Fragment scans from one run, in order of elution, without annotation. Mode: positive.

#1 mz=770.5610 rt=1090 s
88.076=11
219.064=5
235.093=5
263.092=9
265.072=10
267.085=9
279.085=8
283.078=18
285.098=12
307.080=40
325.091=35
326.096=4
335.148=7
339.141=18
340.145=4
341.160=10
381.153=100
382.155=21
391.208=5
395.206=4
437.216=86
437.264=7
437.278=5
438.219=21
451.270=7
455.226=11
493.276=6
511.287=29
512.291=9
567.349=25
568.356=7
581.404=7
583.419=4
623.413=20
624.414=4
679.475=10

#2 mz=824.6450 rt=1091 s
233.224=2
245.222=3
262.252=30
263.254=5
614.588=3
626.586=25
627.590=12
628.597=5
644.598=88
644.688=2
644.702=2
644.720=2
645.600=38
646.600=7
662.608=8
663.609=5
806.650=100
807.652=54
807.755=3
808.656=11

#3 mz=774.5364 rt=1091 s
161.132=5
225.127=8
225.162=9
253.193=26
254.197=4
255.207=4
263.175=5
265.250=4
267.086=21
271.204=19
281.189=100
282.191=18
283.200=5
285.095=36
286.098=6
299.198=85
300.203=20
341.157=32
341.206=6
342.160=9
355.227=18
356.230=4
373.238=9
381.152=5
397.224=8
415.245=39
416.251=9
438.218=4
453.284=9
475.269=16
563.444=17
564.447=5
583.417=11
584.420=4
697.501=9
698.506=5

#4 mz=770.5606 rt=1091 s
88.077=8
219.064=5
261.075=4
263.091=10
265.069=7
267.084=23
279.083=8
281.191=5
283.079=11
285.096=34
299.201=7
307.080=30
308.083=6
325.089=31
326.089=4
335.147=11
339.143=15
341.159=35
381.153=100
382.157=18
383.160=4
395.211=4
397.218=7
409.223=4
437.216=69
438.216=15
453.282=10
455.224=13
511.289=23
512.291=6
567.351=20
568.358=10
583.416=10
623.408=13
624.415=5
679.479=8

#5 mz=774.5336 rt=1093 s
161.132=6
221.080=5
225.128=6
225.165=9
253.194=26
263.177=6
267.085=48
268.089=7
271.203=12
281.189=100
282.194=21
285.095=84
286.102=13
299.200=96
300.203=19
341.158=85
341.212=12
342.159=15
345.241=6
355.225=24
373.234=13
381.154=9
382.156=10
397.221=15
415.248=46
416.250=11
453.283=30
471.292=7
475.267=15
563.442=20
564.446=7
583.418=32
584.419=12
695.543=8
696.542=6
697.505=14

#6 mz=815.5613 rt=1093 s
95.083=9
102.092=6
110.059=6
126.067=9
165.117=6
184.077=8
193.126=7
197.143=6
211.108=7
222.080=5
239.186=6
253.194=8
267.178=20
277.157=9
278.172=13
281.193=11
295.171=21
296.167=14
299.189=13
311.073=6
313.180=100
314.185=36
316.186=7
331.193=12
332.194=6
355.224=6
369.275=7
409.382=11
423.196=13
466.361=7
475.277=7
481.278=5
690.646=11
697.501=8
812.599=8
813.616=42

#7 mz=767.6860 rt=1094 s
109.102=4
191.180=5
217.081=5
235.091=4
261.073=4
263.094=5
265.070=19
279.081=9
283.080=42
307.080=31
320.111=4
321.118=5
325.090=42
335.150=8
339.141=23
363.145=5
381.153=100
382.154=4
391.198=4
391.223=5
395.205=5
409.222=7
409.378=5
410.378=8
425.378=6
437.217=57
451.273=12
455.219=16
469.278=5
493.283=11
511.283=20
567.350=43
581.409=7
623.411=19
679.476=15
693.526=5

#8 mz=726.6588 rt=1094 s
95.086=5
109.102=16
121.100=4
123.117=8
127.112=4
135.115=5
137.132=8
147.116=3
149.131=13
151.147=4
161.132=3
163.147=10
177.162=5
189.163=4
191.178=51
192.180=8
203.178=9
205.194=15
206.195=2
217.194=17
218.197=3
219.210=14
220.217=3
231.209=3
245.225=2
257.225=3
259.244=3
271.241=6
299.273=3
301.289=6
302.291=2
409.380=100
410.384=33
411.386=3
691.638=7
692.638=4

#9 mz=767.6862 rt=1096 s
88.076=9
95.088=5
191.182=6
263.086=8
265.073=35
279.084=10
283.083=28
307.079=26
317.143=5
322.129=8
323.133=5
325.090=42
335.146=8
339.142=30
353.162=5
363.146=10
381.152=100
381.208=6
391.212=6
395.202=15
396.199=7
409.212=5
409.376=8
410.383=8
425.376=6
437.216=58
451.267=13
455.231=14
493.281=8
507.314=5
511.287=31
567.355=40
581.396=6
623.412=23
679.477=24
693.534=7

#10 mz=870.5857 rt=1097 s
97.065=7
237.127=7
267.171=8
277.158=26
279.173=55
280.177=10
281.188=9
295.169=78
296.175=13
305.101=10
313.179=31
323.111=64
324.115=10
362.160=8
365.208=14
379.174=28
380.172=19
383.221=100
384.223=25
397.185=20
409.235=11
436.232=21
437.236=10
439.194=7
509.310=47
510.317=15
555.383=12
569.329=6
621.434=13
661.445=46
662.450=19
663.451=6
681.453=23
682.458=9
793.581=20
794.581=9

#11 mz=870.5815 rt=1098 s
267.173=7
277.158=19
279.173=51
280.174=10
295.168=68
296.171=15
305.101=9
313.180=22
323.111=63
324.114=10
362.156=9
365.208=15
379.175=29
380.173=19
381.174=7
383.220=100
384.222=24
397.183=22
409.238=8
435.237=7
436.232=23
437.235=13
439.196=10
453.246=7
509.312=52
510.314=13
555.385=10
621.432=16
661.446=42
662.451=18
678.495=6
679.502=7
681.457=25
682.466=9
793.583=21
794.584=9

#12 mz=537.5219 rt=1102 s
281.293=70
282.279=55
283.282=8
299.305=100
300.305=18
301.308=2
500.495=2
519.523=3

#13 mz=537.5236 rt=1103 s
281.295=67
281.340=2
282.278=59
283.282=8
299.305=100
300.306=19
519.529=2

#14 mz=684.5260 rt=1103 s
71.086=3
109.100=3
113.132=5
137.132=3
149.058=12
149.132=5
163.148=4
177.053=9
189.162=3
191.180=13
193.049=3
195.066=5
203.178=5
205.194=6
217.195=3
221.043=11
239.054=100
240.057=14
241.071=7
257.065=25
258.068=4
295.116=27
296.119=5
297.135=4
313.128=45
314.132=7
315.146=4
351.179=20
352.184=3
369.189=6
409.381=21
410.385=9
425.252=66
426.255=16
427.264=4
537.377=9

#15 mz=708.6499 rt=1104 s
81.071=3
95.086=8
109.101=23
110.104=3
121.101=4
123.116=8
133.102=3
135.117=7
137.132=12
147.117=3
149.132=15
151.148=6
161.132=4
163.148=8
177.164=6
189.163=6
191.179=36
192.184=6
203.179=10
205.195=14
217.194=11
219.210=7
231.211=4
245.227=5
257.226=14
259.240=6
271.241=11
273.255=7
285.258=3
299.274=4
300.284=3
353.319=7
409.382=100
410.385=32
411.389=5
691.641=4

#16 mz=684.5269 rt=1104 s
109.101=3
113.133=3
137.134=3
149.060=14
149.130=3
163.148=3
177.056=9
189.164=2
191.179=10
193.048=3
195.063=5
203.179=6
205.194=6
217.194=4
221.043=9
239.054=100
240.057=13
241.070=17
257.065=26
259.077=3
295.116=39
296.120=5
297.132=6
313.127=98
314.133=14
315.142=15
351.179=8
369.188=6
409.380=19
410.386=6
425.252=41
426.256=9
427.268=4
537.375=10
538.381=2
667.516=3

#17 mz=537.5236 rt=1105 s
281.294=61
282.280=53
283.283=10
299.305=100
300.308=20

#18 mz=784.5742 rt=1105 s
184.072=18
205.086=2
207.100=5
208.106=2
235.097=19
279.086=100
280.089=14
297.096=67
298.099=10
336.145=3
353.159=93
354.164=18
355.169=2
409.222=34
410.227=8
437.281=3
465.282=20
466.287=10
521.344=12
522.346=5
525.305=5
595.421=35
596.423=14
597.427=3
651.481=8
652.488=3
767.562=3
768.580=2

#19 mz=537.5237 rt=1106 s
271.271=2
281.295=64
282.280=57
283.283=10
299.305=100
300.309=17
519.530=2

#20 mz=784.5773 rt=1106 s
184.073=10
205.085=2
207.100=6
235.095=16
236.103=3
279.086=100
280.090=15
297.096=70
298.099=10
336.143=4
337.145=2
353.159=98
354.161=19
355.164=4
409.221=36
410.221=10
411.222=3
465.283=26
466.287=8
483.291=3
521.347=14
522.346=7
525.307=6
595.420=51
596.426=19
597.426=3
637.435=2
651.484=11
652.483=4
707.548=3
767.574=5
768.583=2

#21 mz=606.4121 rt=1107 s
83.051=13
87.043=3
107.052=6
115.086=3
139.817=3
147.122=3
149.060=9
149.094=3
150.064=3
163.112=22
205.123=8
206.117=3
219.175=100
220.174=20
232.213=3
243.215=3
261.190=9
351.296=5
415.166=8
416.186=3
528.299=4
537.570=3
538.541=4
563.226=49
564.238=21
565.223=4

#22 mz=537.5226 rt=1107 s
281.295=63
282.280=52
283.283=8
299.304=100
300.309=20

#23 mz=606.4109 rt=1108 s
87.981=6
121.100=11
123.083=7
163.114=30
175.926=6
177.126=12
179.954=7
205.124=18
219.173=100
220.181=18
267.257=6
281.304=6
299.869=6
351.206=6
352.299=6
416.190=5
529.429=6
546.330=6
563.223=78
564.241=19
564.282=12
565.230=15
566.233=6
583.381=5
592.366=5

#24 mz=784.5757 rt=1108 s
207.102=4
235.096=12
236.099=2
279.086=66
280.089=10
297.096=51
298.099=7
336.142=5
337.149=2
353.159=100
354.163=19
355.166=3
392.205=3
393.210=2
409.222=20
410.222=7
411.224=3
465.284=26
465.336=2
466.291=6
483.292=3
521.345=6
522.349=3
525.304=4
595.421=38
596.421=14
597.429=2
637.426=2
651.482=6
652.486=2
767.568=3

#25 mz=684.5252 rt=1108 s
113.133=6
149.059=9
169.049=5
177.055=6
195.065=6
197.079=3
221.044=24
223.058=5
239.055=100
240.057=14
241.071=50
242.074=3
257.065=52
258.071=6
259.079=4
295.118=20
296.122=2
297.133=26
313.127=62
314.129=9
315.143=29
316.151=3
351.178=8
369.192=17
370.192=3
425.253=56
426.256=11
427.268=16
428.279=2
481.318=7
482.319=2
537.377=20
538.380=7
539.399=5
667.510=5
668.521=3

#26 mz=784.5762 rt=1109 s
207.100=5
235.095=13
279.087=73
280.089=11
281.097=2
297.096=65
298.100=9
336.146=9
337.146=4
353.159=100
354.163=21
355.170=4
392.205=5
393.212=3
409.221=20
410.223=5
411.224=2
465.285=21
466.288=6
483.296=2
521.352=6
522.350=4
525.303=4
595.419=43
596.420=13
597.427=3
637.431=4
651.485=5
652.484=2
707.545=2
767.572=3

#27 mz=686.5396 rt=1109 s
113.134=3
149.060=4
151.074=5
169.048=11
169.086=3
177.053=3
179.069=4
195.066=9
197.082=10
221.044=14
223.059=9
239.054=42
240.059=6
241.070=100
242.073=14
257.065=17
259.081=6
295.117=11
297.132=55
298.137=10
313.128=27
314.130=7
315.144=63
316.147=10
351.178=4
369.189=5
371.204=2
425.250=22
426.255=9
427.268=34
428.273=8
483.332=2
537.378=8
538.385=5
539.395=9
540.401=3

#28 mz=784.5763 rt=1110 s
207.101=5
235.095=11
279.086=67
280.088=9
297.097=60
298.100=10
336.143=11
337.147=5
353.159=100
354.162=21
355.167=3
392.208=6
393.206=2
409.222=18
410.223=7
411.217=3
465.285=21
466.287=6
483.298=3
521.348=7
522.344=3
523.343=3
525.306=4
595.421=33
596.424=10
597.428=3
637.431=2
651.485=4
707.548=3
767.573=3

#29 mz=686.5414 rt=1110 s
113.133=2
151.074=4
169.050=12
169.084=3
179.070=3
195.065=8
197.081=10
221.044=10
223.059=9
239.055=21
240.058=3
241.071=100
242.074=12
257.065=6
259.081=7
295.118=5
297.133=52
298.135=7
313.127=15
314.131=4
315.144=61
316.146=10
371.206=3
425.255=11
426.255=4
427.270=32
428.275=8
483.335=2
537.379=4
538.383=3
539.393=8
540.398=2
669.527=2

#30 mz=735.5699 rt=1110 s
257.224=7
279.132=5
307.230=3
325.239=5
391.261=28
392.258=8
409.274=15
409.379=4
410.274=2
521.397=100
522.401=33
522.452=3
523.401=4
577.454=3
577.475=3
605.453=13
606.458=3
623.458=5

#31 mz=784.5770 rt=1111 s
207.100=6
233.083=2
235.096=9
261.074=3
279.086=56
280.089=9
297.097=63
298.100=11
336.144=9
337.148=4
353.160=100
354.163=20
355.166=3
392.208=4
409.223=16
410.224=5
411.224=2
465.284=16
466.287=5
483.295=4
521.350=5
522.347=3
525.306=4
595.422=31
596.428=10
637.434=2
651.487=4
707.546=4
708.550=2
767.567=2

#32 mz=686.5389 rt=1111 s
113.132=2
151.074=4
169.049=11
179.072=2
195.066=6
197.081=10
221.044=9
223.059=7
239.055=13
241.070=100
242.073=14
257.067=3
259.081=14
295.115=3
297.133=37
298.135=6
313.126=10
315.144=49
316.146=7
371.206=9
425.249=6
426.255=3
427.269=28
428.272=8
483.333=6
484.336=2
537.378=3
539.395=8
540.392=3

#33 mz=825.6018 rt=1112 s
71.086=19
107.050=15
124.080=16
124.122=23
149.133=32
153.081=17
163.152=16
168.159=21
177.167=31
209.136=18
233.180=17
262.282=19
279.078=18
283.844=17
297.177=26
302.232=15
305.149=17
307.081=45
308.097=15
325.089=57
337.148=16
343.113=16
356.284=22
379.140=26
383.127=21
390.211=16
435.208=15
437.221=25
491.258=16
549.364=19
569.345=16
664.623=87
713.232=15
822.638=16
823.573=24
823.648=100

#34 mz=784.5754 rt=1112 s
189.089=2
207.101=6
217.084=2
233.081=3
235.096=9
251.092=2
261.074=3
279.085=49
280.089=8
297.096=71
298.099=12
335.148=2
336.142=8
337.149=3
353.159=100
354.162=21
355.165=3
392.207=3
409.221=17
410.221=5
465.283=14
466.287=4
483.296=7
521.345=5
522.351=2
525.309=4
595.420=28
596.424=10
597.427=2
651.480=4
707.546=5
708.549=3

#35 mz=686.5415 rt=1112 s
151.075=5
169.049=11
179.069=2
195.065=6
197.080=9
221.044=10
223.060=7
239.054=9
241.070=100
242.074=12
257.064=4
259.080=20
295.117=3
297.132=22
298.136=4
313.127=6
315.143=32
316.146=6
371.205=11
372.209=3
425.254=6
427.268=22
428.270=6
483.329=9
484.339=2
537.375=4
539.392=6

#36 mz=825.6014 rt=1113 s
81.068=5
109.104=5
117.090=5
133.910=5
153.133=5
156.112=5
169.059=5
207.111=4
286.973=5
295.010=5
307.081=36
325.091=36
326.096=16
338.024=5
340.705=5
343.104=13
343.115=10
353.150=6
353.185=6
367.214=5
395.208=7
434.250=4
435.277=7
437.215=16
483.288=5
491.253=4
565.326=4
567.344=6
646.604=13
647.615=9
664.627=100
665.611=14
679.484=7
822.664=19
823.568=4
823.643=34

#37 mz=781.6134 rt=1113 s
169.049=4
207.101=6
235.095=9
244.132=3
246.147=6
261.077=5
279.086=42
290.136=6
297.097=92
316.118=3
318.134=3
334.128=4
335.149=3
336.143=62
337.146=11
353.159=100
354.156=7
392.206=26
393.208=6
408.205=3
409.221=21
410.218=19
411.219=5
448.273=3
465.282=13
466.280=5
483.294=10
520.328=3
521.344=6
522.338=19
523.345=5
578.398=4
595.421=30
634.467=4
651.484=4
707.544=8

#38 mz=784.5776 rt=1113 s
189.090=3
207.102=7
217.085=3
235.096=10
251.090=2
261.076=5
279.086=47
280.089=7
297.097=96
298.100=14
299.102=2
335.148=2
336.143=9
337.147=4
353.159=100
354.163=19
355.164=3
371.168=3
392.206=4
409.221=22
410.222=8
411.221=2
465.285=15
466.288=4
483.294=11
484.298=3
521.349=4
522.343=3
523.346=2
595.421=33
596.424=12
597.426=2
651.480=5
707.543=9
708.549=3

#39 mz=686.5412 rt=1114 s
151.075=5
169.049=11
169.086=2
179.032=2
179.070=3
195.063=7
197.081=8
221.044=17
223.060=8
239.055=15
240.059=2
241.070=100
242.073=13
257.065=7
259.080=13
295.118=8
297.132=35
298.136=6
313.128=12
314.132=3
315.143=45
316.147=8
369.189=3
371.204=8
425.252=15
426.256=5
427.268=26
428.273=6
483.333=5
537.376=10
538.382=5
539.394=6
540.398=3

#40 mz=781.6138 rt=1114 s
169.049=4
207.101=6
217.088=3
235.095=6
246.149=7
251.092=3
261.078=5
279.085=40
290.138=8
292.151=4
297.097=97
318.134=3
334.129=6
335.146=4
336.144=73
337.148=12
353.159=100
354.158=9
392.206=30
393.210=6
409.220=19
410.218=24
411.222=6
448.271=4
465.282=15
466.278=6
483.295=11
521.341=5
522.341=20
523.343=6
578.407=5
595.420=36
634.467=5
651.482=4
707.546=10
764.604=3

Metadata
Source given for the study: eudicotyledons
Acquired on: Maxis II q-TOF
Preparation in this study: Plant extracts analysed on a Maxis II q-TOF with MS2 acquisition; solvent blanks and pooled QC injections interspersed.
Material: stem
Project: Various plant parts
Accession: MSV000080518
